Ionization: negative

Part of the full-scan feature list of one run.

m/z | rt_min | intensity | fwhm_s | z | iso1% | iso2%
540.717 | 17.92 | 3.0e1 | 8 | - | - | -
603.706 | 17.92 | 2.5e1 | 8 | - | - | -
455.788 | 17.94 | 6.1e1 | 9 | - | - | -
726.583 | 17.94 | 6.0e1 | 12 | - | - | -
658.641 | 17.94 | 5.5e1 | 6 | - | - | -
539.715 | 17.94 | 4.8e1 | 11 | - | - | -
391.790 | 17.94 | 4.5e1 | 7 | - | - | -
350.863 | 17.94 | 4.3e1 | 13 | - | - | -
173.872 | 17.94 | 3.9e1 | 12 | - | - | -
505.731 | 17.94 | 2.7e1 | 6 | - | - | -
218.869 | 17.96 | 5.0e1 | 13 | - | - | -
498.781 | 17.96 | 4.5e1 | 5 | - | - | -
644.638 | 17.96 | 4.1e1 | 6 | - | - | -
790.573 | 17.96 | 3.0e1 | 6 | - | - | -
761.632 | 17.96 | 2.6e1 | 8 | - | - | -
742.548 | 17.96 | 2.3e1 | 9 | - | - | -
730.505 | 17.96 | 1.9e1 | 8 | - | - | -
496.710 | 17.98 | 4.5e1 | 8 | - | - | -
675.613 | 17.98 | 3.8e1 | 11 | - | - | -
804.547 | 17.98 | 3.5e1 | 8 | - | - | -
456.765 | 17.98 | 2.7e1 | 6 | - | - | -
656.648 | 17.99 | 3.1e1 | 7 | - | - | -
831.528 | 17.99 | 2.1e1 | 10 | - | - | -
145.932 | 17.99 | 2.0e1 | 11 | - | - | -
906.430 | 17.99 | 1.6e1 | 7 | - | - | -
260.819 | 17.99 | 1.3e1 | 9 | - | - | -
418.753 | 18.01 | 4.7e1 | 12 | - | - | -
235.929 | 18.01 | 4.6e1 | 15 | - | - | -
761.574 | 18.01 | 4.4e1 | 7 | - | - | -
426.749 | 18.01 | 3.7e1 | 8 | - | - | -
423.738 | 18.01 | 3.4e1 | 9 | - | - | -
332.760 | 18.01 | 2.3e1 | 10 | - | - | -
658.653 | 18.03 | 3.1e1 | 5 | - | - | -
610.594 | 18.03 | 1.9e1 | 8 | - | - | -
639.592 | 18.04 | 3.5e1 | 15 | - | - | -
562.628 | 18.04 | 3.3e1 | 11 | - | - | -
529.686 | 18.04 | 2.9e1 | 10 | - | - | -
565.632 | 18.04 | 2.8e1 | 11 | - | - | -
143.898 | 18.04 | 2.8e1 | 21 | - | - | -
717.609 | 18.04 | 2.4e1 | 7 | - | - | -
433.672 | 18.04 | 2.3e1 | 4 | - | - | -
531.703 | 18.04 | 2.2e1 | 10 | - | - | -
245.814 | 18.04 | 1.6e1 | 7 | - | - | -
716.562 | 18.06 | 5.6e1 | 9 | - | - | -
568.655 | 18.06 | 5.1e1 | 11 | - | - | -
563.643 | 18.06 | 3.0e1 | 10 | - | - | -
336.772 | 18.06 | 2.8e1 | 6 | - | - | -
188.889 | 18.06 | 2.6e1 | 13 | - | - | -
335.764 | 18.06 | 2.5e1 | 9 | - | - | -
260.824 | 18.06 | 2.5e1 | 12 | - | - | -
903.408 | 18.06 | 2.3e1 | 8 | - | - | -
752.493 | 18.06 | 2.2e1 | 10 | - | - | -
184.892 | 18.06 | 2.1e1 | 10 | - | - | -
247.813 | 18.06 | 1.8e1 | 13 | - | - | -
186.888 | 18.06 | 1.8e1 | 11 | - | - | -
212.831 | 18.06 | 1.2e1 | 14 | - | - | -
714.557 | 18.08 | 5.1e1 | 9 | - | - | -
360.720 | 18.08 | 3.9e1 | 20 | - | - | -
447.692 | 18.08 | 3.6e1 | 9 | - | - | -
669.553 | 18.08 | 3.6e1 | 14 | - | - | -
144.899 | 18.08 | 3.0e1 | 18 | - | - | -
216.833 | 18.08 | 2.9e1 | 14 | - | - | -
217.826 | 18.08 | 2.7e1 | 6 | - | - | -
594.609 | 18.08 | 2.1e1 | 6 | - | - | -
189.888 | 18.08 | 1.9e1 | 9 | - | - | -
726.601 | 18.08 | 1.8e1 | 7 | - | - | -
399.715 | 18.08 | 1.7e1 | 15 | - | - | -
634.548 | 18.08 | 1.5e1 | 6 | - | - | -
146.898 | 18.09 | 4.4e1 | 17 | - | - | -
218.834 | 18.09 | 3.0e1 | 13 | - | - | -
446.684 | 18.09 | 2.7e1 | 6 | - | - | -
407.706 | 18.09 | 2.0e1 | 9 | - | - | -
246.811 | 18.09 | 1.4e1 | 11 | - | - | -
158.894 | 18.11 | 6.0e1 | 65 | - | - | -
303.794 | 18.11 | 5.6e1 | 12 | - | - | -
570.645 | 18.11 | 4.9e1 | 7 | - | - | -
710.544 | 18.11 | 4.3e1 | 10 | - | - | -
713.545 | 18.11 | 3.6e1 | 8 | - | - | -
452.699 | 18.11 | 3.4e1 | 12 | - | - | -
310.788 | 18.11 | 3.2e1 | 7 | - | - | -
402.715 | 18.11 | 2.8e1 | 12 | - | - | -
145.899 | 18.11 | 1.7e1 | 14 | - | - | -
420.746 | 18.13 | 3.1e1 | 11 | - | - | -
524.611 | 18.13 | 1.6e1 | 14 | - | - | -
503.595 | 18.13 | 1.2e1 | 7 | - | - | -
308.787 | 18.15 | 5.9e1 | 24 | - | - | -
300.783 | 18.15 | 3.6e1 | 14 | - | - | -
357.711 | 18.15 | 2.8e1 | 6 | - | - | -
184.888 | 18.15 | 2.0e1 | 14 | - | - | -
381.758 | 18.15 | 1.5e1 | 10 | - | - | -
448.693 | 18.16 | 3.2e1 | 15 | - | - | -
296.796 | 18.16 | 2.9e1 | 6 | - | - | -
406.713 | 18.16 | 2.8e1 | 10 | - | - | -
469.777 | 18.16 | 2.3e1 | 14 | - | - | -
618.569 | 18.16 | 1.3e1 | 6 | - | - | -
759.603 | 18.16 | 9.5e0 | 10 | - | - | -
424.743 | 18.18 | 4.2e1 | 4 | - | - | -
301.793 | 18.18 | 4.1e1 | 12 | - | - | -
661.528 | 18.18 | 2.2e1 | 9 | - | - | -
377.745 | 18.18 | 2.1e1 | 18 | - | - | -
